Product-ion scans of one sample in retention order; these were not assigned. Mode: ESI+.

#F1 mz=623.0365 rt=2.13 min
# big peaks
540.0057	623.0324
# mid-size peaks
331.9532	351.9610	393.9693	413.9762	415.9689	455.9860	475.9948	477.9893	541.0070	558.0173
# small peaks
559.0204

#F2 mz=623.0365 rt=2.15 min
# big peaks
477.9879	540.0057	558.0151	623.0314
# mid-size peaks
289.9449	331.9543	351.9617	393.9707	413.9739	415.9711	455.9878	475.9962	541.0054
# small peaks
267.9395	290.9259	291.9409	352.9483

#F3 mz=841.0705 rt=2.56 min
# big peaks
644.0112
# mid-size peaks
220.0435	221.0792	622.0271	645.0101	646.0015
# small peaks
203.0858	204.0983	239.1413	438.2439	671.3079

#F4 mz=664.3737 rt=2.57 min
# big peaks
371.1924	664.3660
# mid-size peaks
126.0517	138.0556	144.0669	195.1120	204.0861	274.1393	294.1812	372.1920	391.2271	622.0316
# small peaks
186.0803	501.8607

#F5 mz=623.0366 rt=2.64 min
# big peaks
477.9888	540.0054	623.0313
# mid-size peaks
331.9553	351.9618	393.9705	413.9746	415.9713	455.9873	457.9834	475.9930	541.0106	558.0154
# small peaks
125.9909	290.9263	353.9556	395.9609

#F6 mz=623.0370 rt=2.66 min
# big peaks
540.0057	623.0327
# mid-size peaks
331.9552	351.9599	393.9698	413.9785	415.9731	455.9866	475.9941	477.9892	541.0084	558.0170
# small peaks
352.9471	457.9843	478.9892

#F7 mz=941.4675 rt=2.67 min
# big peaks
611.3412	725.3467	941.4629
# mid-size peaks
294.1833	311.2083	367.1543	395.2269	514.2872	595.6040	612.3521	613.3542	622.0422	624.2943	726.3510	727.3636	739.4044	849.5195

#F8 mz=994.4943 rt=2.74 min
# big peaks
371.1934	994.4837
# mid-size peaks
204.0855	279.1446	294.1773	372.1925	383.1558	486.2230	624.2892	625.2999	664.3655	665.3716	811.6068

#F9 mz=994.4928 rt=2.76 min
# big peaks
371.1935	664.3643	994.4851
# mid-size peaks
294.1791	372.1912	486.2218	624.3028	625.2971	665.3681	721.3401
# small peaks
295.1860	666.3705	779.3921

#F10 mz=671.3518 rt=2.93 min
# big peaks
235.1423	263.1407	581.3317	581.6650	582.0010	669.3326
# mid-size peaks
70.0642	127.0849	136.0742	213.1228	236.1493	264.1402	327.1670	328.1703	344.1815	345.1833	360.1934	384.1862	385.1990	409.2448	483.2507	546.7904	547.8099	582.3318	582.6622	622.0316	650.3950	671.3431

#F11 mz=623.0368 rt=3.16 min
# big peaks
540.0054	558.0153	623.0312
# mid-size peaks
331.9533	351.9563	393.9709	413.9753	415.9728	455.9883	475.9945	477.9896	541.0104
# small peaks
289.9406	352.9426	457.9837	478.9905

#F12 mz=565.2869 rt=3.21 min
# big peaks
565.2836
# mid-size peaks
295.0774	313.0688	337.0718	397.0934	415.1053	433.1135	451.1476
# small peaks
86.0966	110.0580	215.1398	334.1375	336.0839	379.0784	416.1059	445.1926

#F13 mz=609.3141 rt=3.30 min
# big peaks
609.3055
# mid-size peaks
197.1257	213.1204	592.3799
# small peaks
70.0658	139.0341	143.1172	173.1274	209.0440	217.0635	217.1366	296.1964	308.3425	418.1775	593.3476

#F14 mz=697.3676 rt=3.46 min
# big peaks
697.3594
# mid-size peaks
163.0389	517.1381

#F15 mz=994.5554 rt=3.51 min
# big peaks
768.3776	769.3818	994.5431
# mid-size peaks
671.3213	770.3816
# small peaks
295.1796	623.0372	644.0250	771.3839	832.7228	875.3770

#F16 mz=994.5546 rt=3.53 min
# big peaks
768.3801	994.5485
# mid-size peaks
644.0058	671.3210	769.3779	770.3814
# small peaks
204.0884	371.1924

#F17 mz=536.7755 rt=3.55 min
# big peaks
527.7634	528.2671
# mid-size peaks
245.1359	528.7665	535.2203
# small peaks
132.0654	146.0591	254.1511	262.9277	263.1353	273.1296	326.2048	414.3395

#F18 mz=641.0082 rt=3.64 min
# big peaks
602.0221
# mid-size peaks
188.1009	407.2337	530.3917	622.0192

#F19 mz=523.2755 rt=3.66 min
# big peaks
177.0531	523.2740
# mid-size peaks
89.0585	145.0296	178.0564	199.1797	227.1776	265.1520	295.1646	296.1674	337.2464	340.2608	520.2596	521.1559
# small peaks
180.1039	334.0897	376.4009	383.0602	442.8318	520.7604

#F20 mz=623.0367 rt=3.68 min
# big peaks
540.0058	623.0314
# mid-size peaks
331.9544	393.9715	413.9785	415.9752	455.9867	475.9911	477.9903	541.0121	558.0170
# small peaks
351.9575	457.9870

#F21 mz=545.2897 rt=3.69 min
# big peaks
545.2864
# mid-size peaks
414.0146	542.2746	542.7808	543.2660
# small peaks
229.1108	263.1545	366.1831	463.1786	479.1389	491.0376	504.2057	536.6683	543.2321

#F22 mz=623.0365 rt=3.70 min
# big peaks
477.9888	540.0059	558.0166	623.0320
# mid-size peaks
331.9525	351.9582	393.9679	413.9756	415.9729	455.9899	457.9812	475.9942	541.0093
# small peaks
289.9470	353.9542	395.9642	478.9951

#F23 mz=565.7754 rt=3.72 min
# big peaks
526.7563	535.7611	536.2618	565.7706
# mid-size peaks
457.2078	457.7041	512.2419	512.7440	527.2577	527.7536	536.7636	537.2657	556.7678
# small peaks
458.2085	557.2679

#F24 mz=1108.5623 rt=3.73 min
# big peaks
1108.5535
# mid-size peaks
1048.5352	1049.5466	1090.5499
# small peaks
490.3532	643.9989	1050.5460	1092.5400

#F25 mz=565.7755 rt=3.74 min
# big peaks
535.7618	536.2633	565.7695
# mid-size peaks
457.2045	457.7049	512.2442	512.7419	526.7557	527.2543	527.7607	536.7636	556.7614
# small peaks
70.0647	145.0492	163.0598	513.2452	518.2502	537.2648	557.2749

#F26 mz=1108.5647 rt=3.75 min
# big peaks
1108.5535
# mid-size peaks
969.1133	1048.5428	1049.5382

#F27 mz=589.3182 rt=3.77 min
# big peaks
589.3115
# mid-size peaks
586.2979	586.8038	587.3010
# small peaks
133.0873	199.0963	261.1313	420.2489	426.2180	586.3516

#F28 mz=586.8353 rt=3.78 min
# big peaks
89.0596	122.0651	133.0872	310.1618	349.1909	352.1833	408.2373	439.1996	440.2435	505.2850	506.5282	562.3436	585.2330

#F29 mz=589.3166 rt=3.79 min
# big peaks
589.3112
# mid-size peaks
133.0846	586.2982	586.8028	587.3043
# small peaks
89.0600	111.0464	156.0435	213.1203	226.9518	229.1490	287.1437	301.1568	305.1548	319.1832	349.1761	393.2094	415.2262	560.2156	578.8191

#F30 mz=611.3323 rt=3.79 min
# big peaks
611.3244
# mid-size peaks
89.0588	239.1487	608.3111	608.8107
# small peaks
70.0648	175.0945	180.1010	320.1553	437.2371	553.7359	570.9587

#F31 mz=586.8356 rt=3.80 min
# big peaks
95.0510	133.0852	177.1179	229.1497	231.0583	377.0956	415.2607	467.3063	481.2353	497.9003	529.5537	558.0120

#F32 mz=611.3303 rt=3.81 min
# big peaks
611.3231
# mid-size peaks
133.0855	608.3168	608.8215
# small peaks
95.0515	144.0801	168.0658	173.0738	175.0890	177.0533	177.1127	186.0738	261.1370	403.1615	430.6518	437.2341	488.1567	519.9044	527.3019	536.7687	608.1963	609.3110	609.8212

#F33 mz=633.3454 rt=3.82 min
# big peaks
113.0592	133.0845	274.1154	292.8767	301.0840	343.1611	393.1902	422.5020	430.4875	622.0316	630.3231	631.3439

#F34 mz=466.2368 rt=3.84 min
# big peaks
285.1594	344.1726	345.1735
# mid-size peaks
116.0698	147.0452	211.1199	225.1334	271.1417	286.1643	343.1660
# small peaks
72.0797	169.0251	212.1283	226.1546	257.1350	336.9128	401.0709	404.2969	409.4066	463.1824

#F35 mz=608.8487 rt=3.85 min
# big peaks
133.0829	177.1110	243.1234	343.1669	344.1725	355.0880	419.2332	437.2370	480.3713	605.3083	606.2858	607.3152
# mid-size peaks
265.1369	592.3979

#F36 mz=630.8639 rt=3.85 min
# big peaks
87.0428	89.0594	133.0856	181.0480	195.1192	217.1048	263.1389	305.1585	344.1809	349.1817	437.2401	481.2556	506.1120	535.1570	622.3457

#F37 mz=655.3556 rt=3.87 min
# big peaks
655.3516
# mid-size peaks
89.0578	133.0837	305.1581	371.2189	592.3899	644.8671	652.3513	652.8470	653.3469
# small peaks
325.1423	349.1925	622.0245

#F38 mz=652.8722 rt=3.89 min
# big peaks
133.0853	177.1066	200.1007	205.0860	219.1234	243.1225	283.1695	287.1399	313.1680	319.1639	341.1430	349.1767	437.2515	481.2552	488.0919	582.0373	622.0379	644.3819	649.2817	649.3275	650.3563	651.1554	651.2708
# mid-size peaks
229.1534

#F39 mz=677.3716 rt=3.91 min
# big peaks
677.3644
# mid-size peaks
89.0591	133.0828	674.3535	674.8618	675.3475
# small peaks
120.0851	219.1199	229.1531	325.1214	409.2274	419.2284	438.2453	471.1934	554.2355	567.7158	583.2415	595.2120	611.5811	666.3643	675.2907

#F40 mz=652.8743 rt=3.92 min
# big peaks
89.0590	131.0658	133.0852	177.1106	341.1466	375.2031	427.2431	572.2542
# mid-size peaks
231.1278	331.1805	342.1480	359.1880	386.1471	459.2505	509.7738	520.2052	536.2969	615.1238	622.0159	644.7951

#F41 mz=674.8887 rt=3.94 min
# big peaks
133.0847	349.1826
# mid-size peaks
239.1450	243.1243	247.1474	261.1316	287.1472	350.1974	401.8570	557.1996	612.0129	616.7525	673.3441

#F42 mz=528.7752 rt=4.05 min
# big peaks
528.7704
# mid-size peaks
519.7632
# small peaks
70.0653	85.0263	114.0852	115.0387	133.0825	147.1207	163.0117	253.1277	407.2074	416.3532	457.2014	463.1822	520.2568	520.7649	526.2606	527.2521

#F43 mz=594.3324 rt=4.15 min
# big peaks
343.1648	344.1677
# mid-size peaks
345.1708	466.2323	467.2373	591.3156	592.3202

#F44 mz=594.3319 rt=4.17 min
# big peaks
343.1647	344.1683
# mid-size peaks
345.1714	466.2310	467.2384	591.3143	592.3197
# small peaks
468.2433

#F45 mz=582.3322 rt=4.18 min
# big peaks
343.1647
# mid-size peaks
86.0946	464.2185	465.2247
# small peaks
344.1635	579.3458

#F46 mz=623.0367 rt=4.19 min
# big peaks
477.9897	540.0055	623.0312
# mid-size peaks
331.9513	351.9597	393.9712	413.9747	415.9709	455.9888	475.9933	541.0085	558.0167
# small peaks
125.9914	395.9666	457.9828

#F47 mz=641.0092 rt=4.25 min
# big peaks
70.0629	213.0446	602.0200	605.3195	622.0390

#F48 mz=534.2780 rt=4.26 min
# big peaks
411.2193	429.2297	447.2420	465.2520	483.2620
# mid-size peaks
393.2122	412.2223	430.2343	431.2377	448.2457	449.2482	466.2543	484.2673	485.2671	493.2468	511.2562	512.2601
# small peaks
467.2615	494.2506	501.2727

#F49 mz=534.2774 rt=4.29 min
# big peaks
411.2204	429.2298	447.2403	465.2509	483.2614
# mid-size peaks
147.1113	337.2513	393.2134	412.2245	430.2362	431.2357	448.2464	449.2476	466.2540	483.3577	484.2672	493.2428	501.3683	511.2577	512.2592
# small peaks
467.2500	484.3620	485.2603	519.3741

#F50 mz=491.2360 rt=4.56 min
# big peaks
411.2217	429.2293	447.2417	465.2508	483.2636
# mid-size peaks
80.9480	199.1480	355.2608	393.2105	412.2226	420.2229	430.2357	431.2750	432.2742	438.2339	445.2216	448.2455	453.2586	463.2388	464.2361	466.2536	484.2631
# small peaks
201.1625	312.2020	417.2325	435.2371	481.2543	482.2461

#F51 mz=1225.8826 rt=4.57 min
# big peaks
355.2628	373.2738	391.2837	817.5830	818.5864
# mid-size peaks
356.2660	374.2773	392.2875	781.5624	799.5733	800.5770	819.5887
# small peaks
375.2802	801.5790

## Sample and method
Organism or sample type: Homo sapiens
MS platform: maXis
Preparation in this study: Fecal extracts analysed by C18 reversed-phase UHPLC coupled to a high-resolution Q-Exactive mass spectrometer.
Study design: Untargeted metabolomics of human fecal samples from people with inflammatory bowel disease (Crohn's disease, ulcerative colitis) and healthy people, to relate metabolite profiles to disease group and severity. Runs include extraction blanks, no-injection blanks and standard mixes.
Sample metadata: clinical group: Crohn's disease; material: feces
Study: IBD Severity Part 2 Human Samples
Tags: Human, IBD, Fecal, Serum
Accession: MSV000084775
